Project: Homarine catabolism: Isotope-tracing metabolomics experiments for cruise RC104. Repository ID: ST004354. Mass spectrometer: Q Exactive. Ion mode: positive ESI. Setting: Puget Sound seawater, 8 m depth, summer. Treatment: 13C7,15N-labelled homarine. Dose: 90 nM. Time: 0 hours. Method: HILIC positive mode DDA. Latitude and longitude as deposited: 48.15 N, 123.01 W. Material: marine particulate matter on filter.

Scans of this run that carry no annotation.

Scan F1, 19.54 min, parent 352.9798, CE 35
82.0357,0.174
162.0381,0.193
169.7892,0.171
192.9897,0.999
211.0002,1.000
216.0053,0.973
234.0159,0.446
239.0214,0.263
326.8855,0.323

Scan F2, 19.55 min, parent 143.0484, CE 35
66.0373,0.070
74.9547,0.104
74.9629,0.076
74.9846,0.106
95.0497,0.141
97.0081,0.210
102.0222,0.107
118.0352,0.222
120.0237,1.000
135.0616,0.088
136.0456,0.203
137.9980,0.245
138.0342,0.115

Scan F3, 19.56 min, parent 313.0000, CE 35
53.9235,0.095
75.0497,0.100
82.0345,0.094
91.0548,1.000
134.9992,0.217
146.0361,0.119
149.0236,0.266
153.0094,0.190
158.0149,0.298
176.0256,0.471
181.0308,0.173
199.0419,0.168
271.9294,0.255
277.1606,0.095
286.9068,0.384
289.9410,0.213
304.9171,0.491
307.9365,0.126

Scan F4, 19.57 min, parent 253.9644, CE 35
65.9961,0.031
176.0514,0.028
212.9382,0.917
218.0359,0.137
230.9487,1.000
241.9001,0.029
248.9466,0.375
253.9647,0.103

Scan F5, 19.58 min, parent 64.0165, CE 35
59.6104,1.000

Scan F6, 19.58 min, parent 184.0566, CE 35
66.0805,0.037
71.0830,0.044
76.9432,0.046
100.0248,0.049
103.8669,0.041
117.0511,0.319
118.0352,0.259
119.9873,0.114
120.0146,0.043
135.0614,0.260
136.0453,0.205
136.9964,0.309
137.9975,0.930
143.0303,0.183
143.0485,0.088
154.0102,0.090
155.0070,0.437
155.9815,0.050
156.0077,1.000
160.0119,0.066
161.0132,0.301
161.0408,0.547
161.0586,0.081
173.9076,0.041
177.0265,0.053
178.0230,0.131
179.0238,0.512
179.0511,0.156
184.0566,0.053

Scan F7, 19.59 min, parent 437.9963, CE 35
51.9263,0.109
75.9396,0.113
79.0650,0.104
91.8649,0.124
138.0235,0.104
151.1951,0.115
214.0384,0.567
214.0515,1.000
272.9626,0.131
274.9594,0.721
301.9976,0.232
326.8863,0.134
344.8832,0.127
354.1909,0.135
355.6634,0.130
379.2416,0.151

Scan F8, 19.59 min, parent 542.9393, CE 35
52.9758,0.544
61.9493,0.540
68.9197,1.000
74.9810,0.658
75.0206,0.633
75.0427,0.706
86.8736,0.514
109.9942,0.576
162.1743,0.561
250.9822,0.627
291.9617,0.883
347.8855,0.553
370.7484,0.618
392.1796,0.658
393.2718,0.625
422.1580,0.543

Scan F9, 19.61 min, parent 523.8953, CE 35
97.1173,0.226
188.0788,0.262
226.9778,0.289
272.9616,1.000
392.3538,0.310

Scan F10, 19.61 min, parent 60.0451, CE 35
60.0452,1.000
60.0645,0.163

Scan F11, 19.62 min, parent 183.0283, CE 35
100.9760,0.012
110.0716,0.027
117.9814,0.014
118.9863,0.033
134.9991,0.030
135.9917,0.024
135.9996,0.039
136.9964,0.785
153.0095,0.027
154.0102,0.061
155.0068,1.000
157.0111,0.014
160.0123,0.308
160.0627,0.013
166.1341,0.013
176.0249,0.016
177.0262,0.011
178.0228,0.492
183.0283,0.023

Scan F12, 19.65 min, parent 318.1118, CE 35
55.9287,0.018
66.0590,0.019
96.0370,0.021
128.0558,0.032
146.0663,0.028
201.0069,0.057
208.0694,0.022
218.9603,0.064
219.0174,0.107
230.0333,0.118
248.0438,0.427
254.0330,0.249
268.0491,0.111
270.0645,0.199
272.0442,0.136
272.0804,0.154
277.0862,0.032
286.0588,0.073
288.0745,0.158
290.0907,0.698
291.0632,0.024
294.9382,0.067
295.0960,0.687
313.1066,1.000
318.1122,0.119

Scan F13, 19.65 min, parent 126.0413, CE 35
68.9872,0.133
84.9601,0.245
85.0514,0.340
101.0255,0.988
102.0223,1.000
103.0255,0.734
107.0596,0.131
119.0359,0.935
120.0145,0.192
120.0326,0.758
121.0152,0.844
121.0359,0.787

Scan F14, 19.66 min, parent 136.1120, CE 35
121.0889,0.019
136.1122,1.000

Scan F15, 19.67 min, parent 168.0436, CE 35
78.0223,0.027
81.9774,0.018
84.0119,0.084
89.9300,0.021
100.9773,0.018
101.0254,0.025
102.0223,0.813
104.0015,0.045
105.9707,0.022
118.0353,0.020
119.0361,0.031
120.0327,0.631
122.0119,0.359
125.0380,0.063
126.0777,0.022
127.0173,0.027
139.0257,0.019
140.0042,0.021
140.0224,0.152
143.0484,0.047
144.0312,0.021
145.0277,1.000
163.0199,0.100
163.0381,0.374
168.0439,0.085

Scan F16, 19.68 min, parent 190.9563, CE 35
65.9496,0.045
81.8843,0.037
190.9563,1.000

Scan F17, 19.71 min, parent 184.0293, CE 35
97.9733,0.044
100.0248,0.046
117.0511,0.404
118.0351,0.273
119.9876,0.102
129.0753,0.049
129.9740,0.041
135.0614,0.325
136.0455,0.224
136.9962,0.416
137.9708,0.053
137.9975,0.988
143.0303,0.175
143.0485,0.121
154.0102,0.081
155.0069,0.400
156.0077,1.000
160.0123,0.107
161.0133,0.341
161.0406,0.550
161.0587,0.074
172.9278,0.042
178.0229,0.085
179.0238,0.602
179.0511,0.219
179.0697,0.055

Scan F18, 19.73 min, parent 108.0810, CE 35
51.5412,0.021
61.3246,0.022
85.3496,0.022
90.4227,0.020
97.8891,0.020
101.3134,0.024
108.0811,1.000

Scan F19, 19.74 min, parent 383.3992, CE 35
74.9200,0.144
74.9496,0.174
83.9534,0.130
182.9351,0.133
216.1389,1.000
248.9460,0.211
249.9901,0.144
266.9575,0.478
267.9573,0.163
271.0601,0.140
275.1456,0.126
282.9345,0.179
289.9271,0.156
290.9227,0.251
307.9378,0.190
308.9355,0.179
312.1723,0.154
312.9079,0.154
340.2108,0.135
362.9480,0.157

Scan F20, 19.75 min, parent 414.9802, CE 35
84.9250,0.208
85.8963,0.240
119.0857,1.000
200.1724,0.220
226.9449,0.250
251.9807,0.613
258.9820,0.229
274.9605,0.480
274.9978,0.292
275.1528,0.220
326.0528,0.223
344.8849,0.308

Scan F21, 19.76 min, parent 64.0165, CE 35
54.6816,1.000

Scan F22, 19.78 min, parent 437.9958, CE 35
53.0319,0.068
61.9567,0.088
64.0864,0.071
96.9901,0.078
99.0163,0.075
121.8439,0.082
143.0441,0.077
169.0120,0.096
183.8029,0.073
187.8632,0.086
203.9162,0.083
214.1331,1.000
214.1455,0.130
227.9959,0.088
274.9594,0.537
301.9774,0.194
320.8135,0.085
326.8880,0.115
379.1861,0.113
383.3108,0.088
400.1690,0.086

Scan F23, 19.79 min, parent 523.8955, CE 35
66.0235,0.237
74.9373,0.265
134.1652,0.232
172.9180,0.212
175.8691,0.213
221.1040,0.511
221.1143,0.248
272.9618,1.000

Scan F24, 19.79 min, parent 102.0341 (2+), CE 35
53.0253,0.032
53.8035,0.033
56.9655,0.353
57.0706,0.055
58.0659,0.091
58.7012,0.035
59.0611,0.058
60.9584,1.000
66.1060,0.033
67.5105,0.114
69.6598,0.036
71.7780,0.044
74.0607,0.225
74.0970,0.135
75.0341,0.043
76.5156,0.070
78.9974,0.043
79.0185,0.400
79.5203,0.040
84.0813,0.048
85.6665,0.033
88.0236,0.282
90.5263,0.070
97.0080,0.806
98.5569,0.046
99.5313,0.048
103.7874,0.039
120.0237,0.156
120.0324,0.062
123.0572,0.040
125.6752,0.038
145.6522,0.040
165.1452,0.037
186.6948,0.040

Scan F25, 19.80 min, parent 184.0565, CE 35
69.0393,0.047
81.9821,0.044
98.0962,0.054
100.0247,0.056
117.0510,0.464
118.0351,0.274
119.9875,0.110
120.0139,0.054
121.1112,0.049
135.0616,0.349
136.0454,0.221
136.9962,0.344
137.9708,0.065
137.9973,1.000
143.0298,0.114
143.0484,0.060
155.0068,0.509
156.0077,1.000
160.0123,0.081
161.0134,0.380
161.0407,0.605
161.0588,0.160
178.0230,0.095
179.0238,0.534
179.0511,0.226

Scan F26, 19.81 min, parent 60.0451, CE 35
60.0451,1.000
60.0645,0.131

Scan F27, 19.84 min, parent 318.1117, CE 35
61.8968,0.024
63.9522,0.022
77.0089,0.027
87.1193,0.022
104.0725,0.024
128.0558,0.037
146.0663,0.034
199.2041,0.022
201.0069,0.049
215.0276,0.260
219.0175,0.076
220.2436,0.029
230.0336,0.135
236.0230,0.028
248.0436,0.523
254.0332,0.250
268.0486,0.114
270.0643,0.251
272.0435,0.178
272.0800,0.201
277.0846,0.050
283.9341,0.022
286.0598,0.095
288.0749,0.155
290.0903,0.762
293.0807,0.033
294.9375,0.075
295.0675,0.031
295.0959,0.816
313.0856,0.049
313.1064,1.000
318.1123,0.157

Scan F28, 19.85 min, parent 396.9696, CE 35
111.9236,0.277
174.9797,0.348
192.9897,1.000
211.0000,0.607
212.8543,0.351
216.0058,0.634
226.9424,0.370
239.0218,0.377
280.9022,0.524
370.9012,0.660

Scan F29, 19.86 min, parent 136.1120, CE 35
121.0888,0.023
136.1121,1.000

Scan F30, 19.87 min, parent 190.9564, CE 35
69.0065,0.043
81.8711,0.043
108.9047,0.046
117.0740,0.056
142.1599,0.040
154.9354,0.047
190.9563,1.000
